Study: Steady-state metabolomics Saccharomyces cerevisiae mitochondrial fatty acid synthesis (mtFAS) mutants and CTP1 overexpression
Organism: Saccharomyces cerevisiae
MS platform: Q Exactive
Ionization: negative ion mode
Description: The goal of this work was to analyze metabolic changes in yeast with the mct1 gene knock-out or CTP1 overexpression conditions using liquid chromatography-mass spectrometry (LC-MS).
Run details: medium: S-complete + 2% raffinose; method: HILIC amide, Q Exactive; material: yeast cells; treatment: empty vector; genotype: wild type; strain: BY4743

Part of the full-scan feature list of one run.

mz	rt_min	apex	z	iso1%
151.063	3.87	1.9e6	-	-
120.061	3.87	1.5e6	-	-
82.041	3.90	5.3e6	-	-
82.030	3.91	5.4e6	-	-
106.037	3.93	2.0e6	-	-
155.866	3.93	1.9e6	-	-
112.986	3.93	1.6e6	-	-
92.928	3.93	2.5e6	-	-
168.067	3.94	1.1e7	-	-
150.056	3.95	7.9e6	-	-
82.041	3.95	5.0e6	-	-
135.971	3.95	3.5e6	-	-
106.045	3.95	3.2e6	-	-
132.901	3.95	2.6e6	-	-
132.868	3.95	2.2e6	-	-
263.044	3.95	1.9e6	-	-
151.063	3.95	1.7e6	-	-
137.892	3.95	1.6e6	-	-
94.005	3.95	1.5e6	-	-
166.018	3.95	1.4e6	-	-
94.925	3.95	1.6e6	-	-
82.041	3.97	5.6e6	-	-
82.030	3.97	5.3e6	-	-
99.020	3.97	3.2e6	-	-
106.037	3.97	1.6e6	-	-
120.061	3.97	1.4e6	-	-
130.046	3.97	3.0e6	-	-
141.021	3.97	2.6e6	-	-
134.056	3.97	1.6e6	-	-
120.021	3.98	6.6e6	-	-
108.021	3.98	5.2e6	-	-
117.021	3.98	3.6e6	-	-
121.029	3.98	3.1e6	-	-
131.041	3.98	3.1e6	-	-
144.044	3.98	2.4e6	-	-
118.005	3.98	2.3e6	-	-
144.021	3.98	2.1e6	-	-
145.016	3.98	2.1e6	-	-
124.016	3.98	2.2e6	-	-
97.005	3.98	1.9e6	-	-
106.045	3.99	4.4e6	-	-
151.063	3.99	1.8e6	-	-
168.067	4.02	7.2e6	1	10
150.056	4.02	6.1e6	-	-
135.895	4.02	5.0e6	-	-
132.901	4.02	2.6e6	-	-
135.971	4.02	2.4e6	-	-
132.868	4.02	2.2e6	-	-
194.906	4.02	1.8e6	-	-
137.892	4.02	1.7e6	-	-
82.041	4.02	4.7e6	-	-
148.063	4.04	1.8e6	-	-
121.029	4.05	2.9e6	-	-
151.063	4.05	1.6e6	-	-
243.089	4.07	2.0e6	-	-
82.041	4.08	3.4e6	-	-
136.892	4.09	7.3e6	-	-
82.030	4.10	4.5e6	-	-
82.041	4.11	5.4e6	-	-
107.038	4.11	3.6e6	-	-
131.041	4.11	3.1e6	-	-
151.063	4.11	1.8e6	-	-
118.005	4.11	1.7e6	-	-
110.045	4.11	1.4e6	-	-
121.028	4.12	3.3e6	-	-
108.040	4.12	2.8e6	-	-
141.021	4.12	2.3e6	-	-
124.016	4.12	2.0e6	-	-
82.030	4.13	4.0e6	-	-
106.045	4.13	3.2e6	-	-
84.029	4.13	1.9e6	-	-
92.928	4.14	3.1e6	-	-
94.925	4.14	2.6e6	-	-
110.899	4.14	1.7e6	-	-
82.030	4.16	4.1e6	-	-
168.067	4.18	7.1e6	-	-
135.895	4.18	7.1e6	-	-
152.003	4.18	6.6e6	-	-
150.056	4.18	4.7e6	-	-
124.992	4.18	3.3e6	-	-
135.971	4.18	3.2e6	-	-
132.901	4.18	3.1e6	-	-
132.868	4.18	3.0e6	-	-
153.869	4.18	2.8e6	-	-
255.089	4.18	2.5e6	-	-
137.892	4.18	2.4e6	-	-
268.059	4.18	2.0e6	-	-
155.866	4.18	1.9e6	-	-
247.015	4.18	1.5e6	-	-
82.030	4.19	3.4e6	-	-
108.902	4.20	2.1e6	-	-
117.021	4.21	3.9e6	-	-
141.021	4.21	3.1e6	-	-
82.041	4.24	6.7e6	-	-
107.038	4.24	4.8e6	-	-
82.030	4.26	4.1e6	-	-
146.056	4.26	3.3e6	-	-
82.041	4.27	6.0e6	-	-
106.045	4.27	3.7e6	-	-
134.056	4.27	1.6e6	-	-
193.073	4.27	1.5e6	-	-
136.892	4.27	1.0e7	-	-
135.895	4.27	3.6e6	-	-
150.056	4.27	3.1e6	-	-
166.018	4.27	1.8e6	-	-
152.003	4.28	6.1e6	-	-
124.992	4.28	3.0e6	-	-
267.109	4.28	2.2e6	-	-
97.005	4.31	1.5e6	-	-
99.020	4.31	2.3e6	-	-
151.063	4.31	1.9e6	-	-
102.010	4.31	1.6e6	-	-
175.063	4.32	1.1e7	-	-
146.036	4.32	9.7e6	-	-
107.026	4.32	8.8e6	-	-
202.074	4.32	6.0e6	-	-
110.036	4.32	5.9e6	-	-
159.032	4.32	5.0e6	-	-
82.030	4.32	4.8e6	-	-
117.021	4.32	3.9e6	-	-
131.041	4.32	3.3e6	-	-
158.056	4.32	3.0e6	-	-
191.094	4.32	2.5e6	-	-
144.044	4.32	2.5e6	-	-
141.021	4.32	2.3e6	-	-
185.071	4.32	2.1e6	-	-
96.010	4.32	2.0e6	-	-
119.049	4.32	1.8e6	-	-
118.005	4.32	1.7e6	-	-
124.016	4.32	1.6e6	-	-
120.061	4.32	1.5e6	-	-
103.031	4.32	1.5e6	-	-
145.016	4.32	1.5e6	-	-
152.003	4.33	1.0e7	-	-
124.992	4.33	5.9e6	-	-
135.895	4.33	5.1e6	-	-
168.067	4.33	4.6e6	-	-
150.056	4.33	3.4e6	-	-
132.868	4.33	3.1e6	-	-
135.971	4.33	2.6e6	-	-
166.018	4.33	2.3e6	-	-
82.030	4.34	3.7e6	-	-
92.928	4.36	3.1e6	-	-
94.925	4.36	2.6e6	-	-
150.056	4.36	1.9e6	-	-
124.992	4.37	5.0e6	-	-
135.895	4.37	3.9e6	-	-
731.029	4.37	2.4e6	1	43
135.971	4.37	2.0e6	-	-
107.038	4.37	4.7e6	-	-
82.030	4.37	4.2e6	-	-
197.808	4.38	1.6e6	-	-
243.100	4.38	3.0e6	-	-
118.005	4.38	1.6e6	-	-
156.032	4.38	1.4e6	-	-
82.041	4.39	5.2e6	-	-
198.042	4.39	1.4e6	-	-
257.116	4.39	1.7e6	-	-
204.089	4.40	3.0e6	-	-
249.090	4.40	2.6e6	-	-
558.314	4.41	5.6e6	-	-
506.325	4.41	4.6e6	-	-
559.318	4.42	1.8e6	-	-
200.094	4.44	7.5e6	-	-
142.041	4.44	6.5e6	-	-
214.074	4.44	5.3e6	-	-
82.041	4.44	5.2e6	-	-
190.074	4.44	4.0e6	-	-
201.078	4.44	3.7e6	-	-
146.056	4.44	3.4e6	-	-
179.058	4.44	2.0e6	-	-
91.034	4.44	2.0e6	-	-
134.056	4.44	1.8e6	-	-
94.005	4.44	1.4e6	-	-
276.100	4.44	2.0e6	-	-
236.094	4.44	1.5e6	-	-
154.041	4.44	1.5e6	-	-
149.055	4.44	1.4e6	-	-
226.110	4.45	2.0e6	-	-
183.068	4.46	9.5e6	-	-
173.083	4.46	9.0e6	-	-
210.079	4.46	8.5e6	1	13
185.084	4.46	7.9e6	-	-
169.052	4.46	7.2e6	-	-
212.094	4.46	6.9e6	1	11
174.079	4.46	5.6e6	-	-
216.089	4.46	4.6e6	-	-
82.030	4.46	3.8e6	-	-
104.026	4.46	3.6e6	-	-
107.038	4.46	3.4e6	-	-
199.063	4.46	3.4e6	-	-
197.083	4.46	3.3e6	-	-
201.090	4.46	3.0e6	-	-
195.068	4.46	2.9e6	-	-
230.105	4.46	2.8e6	-	-
170.073	4.46	2.6e6	-	-
119.037	4.46	2.5e6	-	-
121.028	4.46	2.5e6	-	-
144.021	4.46	2.2e6	-	-
94.041	4.46	2.0e6	-	-
